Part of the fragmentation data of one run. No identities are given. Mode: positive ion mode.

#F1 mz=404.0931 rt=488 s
strong (>30%): 402.0914 404.0895
medium (5-30%): 325.2739 401.2646
weak (<5%): 108.9571 128.1058 133.1029 135.0040 138.0832 147.1209 148.9930 182.0801 205.0791 207.0252 208.0886 234.0875 242.0843 275.8936 283.2648 298.1784 300.9825 301.1518 303.1505 303.1896 307.1462 328.6805 332.1355 335.2567 366.1732 372.0734 381.1890 387.2649 389.1653 396.8038 401.7460 401.8792

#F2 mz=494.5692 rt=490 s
strong (>30%): 494.5664
medium (5-30%): 125.0628 155.0667 168.0728 170.9283 173.0975 196.0711 226.9494 242.2874 247.1653 264.8135 268.1470 283.2081 288.9200 291.9836 295.2200 298.1237 309.1065 313.1754 329.1248 335.3064 345.2077 356.9132 362.9358 378.8807 380.9640 381.3085 383.3218 392.2116 396.1899 437.2750 445.9873 450.9271 452.3525 455.9663 467.3027

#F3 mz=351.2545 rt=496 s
strong (>30%): 249.1462
medium (5-30%): 119.0860 120.0807 149.0932 151.0724 163.1193 165.0901 179.1034 208.1437 209.1440 236.1902 248.1398 251.0471 283.9081 331.2991 333.2432 349.1823 349.2661
weak (<5%): 111.1223 140.1490 142.1566 145.1048 177.1216 193.0835 221.1171 237.1525 239.1174 250.1546 251.1701 277.1729 280.2412 299.1689 308.8717 313.2906 323.6517 335.3095

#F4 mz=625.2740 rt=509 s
strong (>30%): 625.2673
medium (5-30%): 465.2305 466.2342 521.2475 523.2379 537.2549 538.2556 539.2509 565.2442 623.3987
weak (<5%): 93.0380 102.9633 158.9645 171.0221 184.1002 235.0634 264.1081 275.0351 315.1865 319.2418 340.2961 374.2386 440.2561 443.1465 451.2131 492.2168 493.2632 494.2637 514.8303 522.2473 522.4905 528.3073 545.7831 566.2485 583.2641 623.7532

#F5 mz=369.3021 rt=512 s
strong (>30%): 327.2304 369.2972
medium (5-30%): 328.2366
weak (<5%): 112.9976 124.0121 137.0562 137.0911 150.0981 153.0517 159.1303 163.0762 164.0766 198.9128 213.0766 215.0947 234.1211 237.1115 250.0707 253.0870 255.1409 287.1192 299.1889 307.1502 314.3316 318.1719 329.1572 345.2408 345.2704 346.2491 350.2669 351.2914 367.1642 367.2011 367.2356 367.4067 367.6755

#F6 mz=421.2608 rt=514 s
strong (>30%): 421.2553
medium (5-30%): 153.0611
weak (<5%): 127.0424 137.0536 155.0614 168.0415 179.1217 181.0849 185.0381 196.0847 205.1274 212.0201 218.1203 225.9525 226.9567 236.2054 237.8298 249.1176 255.0330 276.1281 278.0165 287.1987 304.9176 306.2676 307.0239 322.2387 331.9793 364.1191 385.1821 386.3666 401.1806 402.1978 413.1240 418.2369 419.2564 419.3244

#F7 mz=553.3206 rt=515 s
strong (>30%): 149.0561 161.0642 175.1168 188.0992 202.0661 215.0682 226.9834 249.1177 275.0939 296.9114 329.0918 351.2202 358.0675 361.2234 362.9315 388.0591 416.9681 419.2553 431.2739 441.1787 515.1002 537.3890 546.5913 550.6237 551.2974 551.3585

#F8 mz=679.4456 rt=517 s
strong (>30%): 351.2144
medium (5-30%): 111.0133 135.0040 147.1234 149.0981 158.9646 200.9474 207.1336 207.1565 226.9538 237.1194 243.9553 259.0891 275.1668 290.2142 339.1923 351.2763 352.2172 353.2202 354.4131 362.9317 373.2184 382.1261 387.0989 451.2175 465.2265 475.0832 506.8583 564.3223 568.1633 570.3477 592.8438 604.1205 658.2365 677.4291 677.4720

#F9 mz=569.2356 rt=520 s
strong (>30%): 569.2333
medium (5-30%): 226.9515
weak (<5%): 107.9666 199.1684 204.9255 252.1145 260.9476 270.1388 288.1127 288.9139 289.1068 294.9413 297.0632 299.1898 320.3700 324.2074 331.1826 351.2111 357.1727 362.9255 363.9262 371.2412 373.2419 392.1988 414.1206 425.1450 430.9142 435.1799 443.7247 501.1885 542.1898 549.4996 566.1541 566.3104 566.7977 567.2416

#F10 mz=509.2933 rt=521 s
strong (>30%): 509.2886
medium (5-30%): 99.0072 124.0786 135.0781 158.9596 174.2147 209.1178 217.9501 246.0894 248.0541 259.0956 259.1340 276.0987 284.2975 286.3012 295.1994 490.3423 507.2924

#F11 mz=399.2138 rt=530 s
strong (>30%): 399.2104
medium (5-30%): 107.9665 165.1593 194.1222 209.1145 211.1113 227.1361 238.9329 287.0661 301.1519 322.2320 339.1915 364.3616 365.1457 382.4142 396.9427 397.2356 397.2471 397.3354

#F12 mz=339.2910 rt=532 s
strong (>30%): 339.2860
medium (5-30%): 111.0076 121.0575 123.0806 137.0565 138.0597 179.1164 223.0933 228.2260

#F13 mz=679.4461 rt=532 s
strong (>30%): 351.2140
medium (5-30%): 137.0566 149.0935 207.1336 237.1078 352.2151 353.2243
weak (<5%): 108.0557 123.0784 136.9581 152.8705 153.0531 163.1085 164.1133 178.0985 191.1111 193.1208 208.1190 236.1335 238.1118 238.1488 251.1338 252.1330 267.1664 291.1925 292.1891 293.1644 305.2054 306.2102 336.9368 363.2537 370.8916 373.2411 673.1431 676.2605 677.4349

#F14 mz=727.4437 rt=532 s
strong (>30%): 399.2104 400.2129
medium (5-30%): 149.0609 157.0156 239.0680 244.0700 261.0725 265.3250 298.1541 339.2900 351.2170 357.1043 375.0968 399.4921 401.2127 401.3201 401.9543 402.2148 414.8775 421.8592 431.8348 483.0328 503.2838 602.9805 623.2199 642.3549 644.2025 661.2664 663.4495 724.4537 725.3539 725.3915 727.4502
weak (<5%): 683.2473

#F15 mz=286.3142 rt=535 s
strong (>30%): 286.3103
medium (5-30%): 284.2976
weak (<5%): 136.1139 137.0606 163.0708 182.7789 213.1750 219.0531 220.9315 242.0252 243.2467 263.0862 271.1729 276.1445 281.7022

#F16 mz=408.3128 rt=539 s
strong (>30%): 221.1746 250.1771
medium (5-30%): 131.9616 137.0784 150.0891 164.1018 178.1223 180.0933 206.1540 220.1685 222.1816 226.9557 236.1618 237.1678 248.1565 251.1776 266.1729 267.1784 362.3045 363.3082 406.2866
weak (<5%): 94.0236 108.0399 111.9209 139.1633 164.0712 165.1111 207.1473 219.1325 223.1370 230.0335 238.1640 250.1331 276.1312 309.2212 388.6740

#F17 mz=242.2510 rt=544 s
strong (>30%): 242.2484
medium (5-30%): 112.1168 126.9885 153.8987 162.9717 201.1869 215.2139 224.2389

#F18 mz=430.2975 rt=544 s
strong (>30%): 430.2917
medium (5-30%): 138.0620 177.0843 218.0761 226.9521 291.0721 306.6820 314.2322 318.1868 320.0521 397.3426 411.3376 427.3017 427.3380 428.3336
weak (<5%): 97.0659 105.0761 137.0582 153.0504 168.0491 214.0796 331.9646 373.2101

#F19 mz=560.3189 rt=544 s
strong (>30%): 306.2039
medium (5-30%): 143.0485 207.0192 278.2053 301.2100 302.2137 307.2057 426.2616 427.2691 460.2186 461.2305 462.2293 463.2282 524.3275
weak (<5%): 156.1040 164.0686 189.0561 226.9437 227.0907 239.2002 254.0992 261.2170 277.0960 279.1908 280.2009 286.9880 292.2625 303.2168 305.1916 309.2422 329.0879 339.2128 386.3233 424.2474 444.3611 525.3831

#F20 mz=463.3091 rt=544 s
strong (>30%): 463.3047
medium (5-30%): 170.0183 239.1540 239.2402 281.9327 284.9719 285.0257 306.2151 332.1495 335.1707 362.1598 380.2874 424.0611 446.3550 461.3600

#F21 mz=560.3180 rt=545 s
strong (>30%): 306.2043 560.3105
medium (5-30%): 278.2088 301.2091 307.2076 426.2607 460.2201 461.2270 524.3279
weak (<5%): 94.0174 109.0148 143.0501 178.1347 207.0191 225.0050 229.0730 248.1288 260.1959 277.0977 279.0951 288.9266 292.2667 302.2127 378.2331 394.2282 395.2296 424.2494 425.2503 427.2667 431.2267 442.2620 443.2574 458.2034 462.2240 463.2273 525.3374

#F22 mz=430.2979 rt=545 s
strong (>30%): 430.2950
medium (5-30%): 137.0559 149.0924 158.9668 199.1426 226.9480 227.0847 241.9508 305.2233 351.2104 353.2306 353.2930 354.2401 427.3357 428.3386
weak (<5%): 169.0543 327.0258 428.3039

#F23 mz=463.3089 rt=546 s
strong (>30%): 109.1047 123.0761 151.0747 207.0960 219.1040 259.1752 287.1566 295.1988 345.1403 362.1574 397.8426 463.3023
medium (5-30%): 180.0952 205.8862 215.0913 237.1177 239.1909 242.2934 300.2022 335.1707 335.2217 351.1862 353.2300 373.2177

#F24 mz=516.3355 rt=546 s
strong (>30%): 516.3288
weak (<5%): 106.9531 146.0554 151.1014 158.9655 167.0390 168.0566 175.1137 202.0854 202.1205 203.1240 226.9535 239.2358 267.0813 275.1791 282.2666 292.1594 310.2120 313.1989 326.2952 339.1464 344.1791 345.1990 349.2117 353.2252 404.2218 436.9487 456.3020 477.2141 477.2750 481.1615 507.3542 512.0003 514.3800 514.4261 514.5510

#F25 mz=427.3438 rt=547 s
strong (>30%): 252.1388 351.2176 427.3379
medium (5-30%): 94.0617 125.0222 131.0872 148.1144 165.0821 171.0942 193.1162 193.7889 216.9193 222.1180 226.9621 306.3436 329.2427 353.2234 425.3243

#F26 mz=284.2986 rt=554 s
strong (>30%): 284.2951
weak (<5%): 55.9014 67.9619 99.1138 111.1137 113.0607 114.0903 125.1291 163.1342 182.1602 183.1178 187.2345 189.9075 191.8158 203.9486 214.9598 247.2491 255.1979 282.2813

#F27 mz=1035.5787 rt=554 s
strong (>30%): 215.1203 226.9466 259.1733 331.1560 369.2035 401.9935 403.1760 429.1499 471.2297 489.2073 489.2381 516.2561 527.2552 528.2720 546.2772 561.2676 636.2828 639.7334 676.3482 677.3712 693.3584 694.3672 708.3326 709.3650 709.4773 723.3546 734.3932 749.4024 936.5645 937.5844 951.5560 969.5575 970.5688 971.5806 1002.7126 1003.5618

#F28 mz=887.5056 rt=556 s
strong (>30%): 259.1702
medium (5-30%): 129.9778 188.0746 203.1093 214.8872 219.1028 233.1509 235.8110 256.0862 259.1113 260.1703 275.1695 343.8956 391.1739 464.1963 483.1860 494.5748 539.2531 549.3120 595.3283 596.3284 612.3269 613.3290 614.3289 633.9434 682.3730 756.7829 806.3483 825.5358 831.4276 833.4194 847.4211 870.4739 883.6176 884.5112 887.4951

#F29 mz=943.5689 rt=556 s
strong (>30%): 259.1685
medium (5-30%): 171.1128 181.0501 189.0859 226.9571 233.1481 260.1708 261.1819 275.1632 293.1629 297.1651 339.0445 371.9196 377.2392 392.1744 411.2306 430.9337 466.5317 495.5801 508.8044 534.3803 553.2514 562.1254 563.1735 634.8570 651.3924 660.2544 669.4008 758.3771 769.1525 812.8723 889.5099 925.5258 926.5409 927.5513 940.5083

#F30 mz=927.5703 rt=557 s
strong (>30%): 259.1685 260.1697
medium (5-30%): 158.9621 168.8812 189.0642 198.0098 203.1051 204.1169 219.1007 226.9480 227.9467 231.0977 234.1546 257.7261 259.2077 275.1617 288.1158 386.0423 474.1293 493.9779 517.3163 523.2863 579.3380 585.3320 593.4012 635.3912 636.3903 650.2896 653.4098 728.7948 729.5472 909.5505 910.5567 923.0082 924.3016 927.5600

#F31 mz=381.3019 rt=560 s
strong (>30%): 381.2966
medium (5-30%): 109.1015 110.1038 138.0853 147.9378 158.9743 181.1008 245.0721 269.1706 270.1969 283.0733 293.2152 294.9457 295.1850 301.2116 303.2167 313.2098 320.1695 343.1648 357.1190 378.3220 379.3137

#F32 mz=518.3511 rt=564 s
strong (>30%): 208.0575 276.0845
medium (5-30%): 109.1026 110.0402 169.0595 190.0478 209.0656 210.0765 221.0677 227.1447 233.1897 243.9362 248.1351 253.0549 260.0154 263.1281 277.0880 290.0950 317.1320 347.1696 348.1753 360.7088 380.1710 381.2982 404.4239 437.2115 449.7940 458.7660 459.2734 481.2626 481.3019 487.3025 497.3670 515.3509 515.4340 516.3284

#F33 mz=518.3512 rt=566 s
strong (>30%): 162.0528 221.0643 276.0815 500.3357
medium (5-30%): 135.0271 136.0304 148.0397 184.8852 195.0660 206.1264 208.0578 226.9530 250.0634 253.0550 255.0935 277.0862 306.1458 311.9294 355.1439 360.1840 363.1667 369.0809 430.9008 500.3014 515.3397 516.3378

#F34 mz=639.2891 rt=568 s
strong (>30%): 639.2829
medium (5-30%): 105.0703 269.1159 407.2211 421.2386 422.2445 423.2443 437.1887 451.2131 465.2243 466.2351 467.2511 479.2400 486.2630 491.2059 492.2114 493.2399 503.2568 507.2785 507.6791 508.2884 510.2924 529.2132 535.2661 536.2823 537.2724 539.2001 551.2459 552.2753 553.2740 562.2672 566.2583 579.2576 580.2698 593.2931 621.2600

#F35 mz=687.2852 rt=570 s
strong (>30%): 687.2769
medium (5-30%): 157.1229 556.2065 613.2338 656.2554 685.4291
weak (<5%): 158.9700 167.0677 171.1155 174.1017 226.9559 259.1690 321.8675 322.8788 350.1580 353.2822 355.2383 356.2499 460.4306 466.3775 524.1896 528.2376 535.2136 541.1934 542.1983 567.2999 601.8134 604.3501 619.3265 644.2484 655.2545 662.2354 666.6578 673.7581 683.3339 684.3738

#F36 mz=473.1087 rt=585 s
strong (>30%): 471.1053 473.1031
medium (5-30%): 116.0557 172.1148 286.0327 471.3301
weak (<5%): 117.0640 128.1465 138.0553 189.0588 200.9475 208.0801 210.0774 211.0449 249.9292 250.9907 256.1567 262.1482 263.1610 268.0248 269.0309 270.0145 272.9396 307.1151 332.1141 339.0487 371.2104 375.2594 381.8269 412.3120 427.7101 430.2076 430.9964 450.9532 458.3366 471.4821

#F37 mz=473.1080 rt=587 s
strong (>30%): 471.1049 473.1047
medium (5-30%): 116.0535 117.0533 138.0529 153.0385 162.0384 172.1139 173.1176 248.1294 267.0074 268.0231 286.0353 288.0371 394.2155 400.7548 471.3107
weak (<5%): 240.1837 358.0722 358.8899 457.3060

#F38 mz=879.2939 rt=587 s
strong (>30%): 471.1054 473.1024
medium (5-30%): 116.0541 172.1149 173.1184 227.0642 268.0329 270.9801 286.9516 395.1644 446.9208 472.1051 474.1051 475.0992
weak (<5%): 226.9546 261.0472 272.0230 286.0327 287.0460 335.9955 336.9453 410.0156 454.8619 466.5313 468.0214 473.1599 473.2502 548.0820 634.9020 639.4940 680.2062 718.7075 720.2343 770.4238

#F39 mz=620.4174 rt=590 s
strong (>30%): 620.4143
medium (5-30%): 195.0942 216.9173 221.1383 255.0272 263.1385 272.1512 309.2116 310.0522 311.3011 360.8800 391.2181 404.2530 420.8919 422.8910 461.2219 485.2499 485.3245 545.2604 549.3646 568.2495 573.2612 607.2856 609.9294 617.4005 617.9323 618.3764 618.4324

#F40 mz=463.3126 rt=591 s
strong (>30%): 226.9579 242.2724 261.1406 262.9287 270.3155 329.0997 351.1782 351.2928 351.3253 365.2412 437.8039 441.3250

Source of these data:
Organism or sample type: Cyanobacteria
Acquired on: maXis
Study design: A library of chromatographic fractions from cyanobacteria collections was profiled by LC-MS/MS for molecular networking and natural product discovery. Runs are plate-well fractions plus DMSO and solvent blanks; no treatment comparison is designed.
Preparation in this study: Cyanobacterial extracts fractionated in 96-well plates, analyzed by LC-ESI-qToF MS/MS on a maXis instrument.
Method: LC-ESI-qToF MS/MS, maXis
Dataset: Cyanobacteria
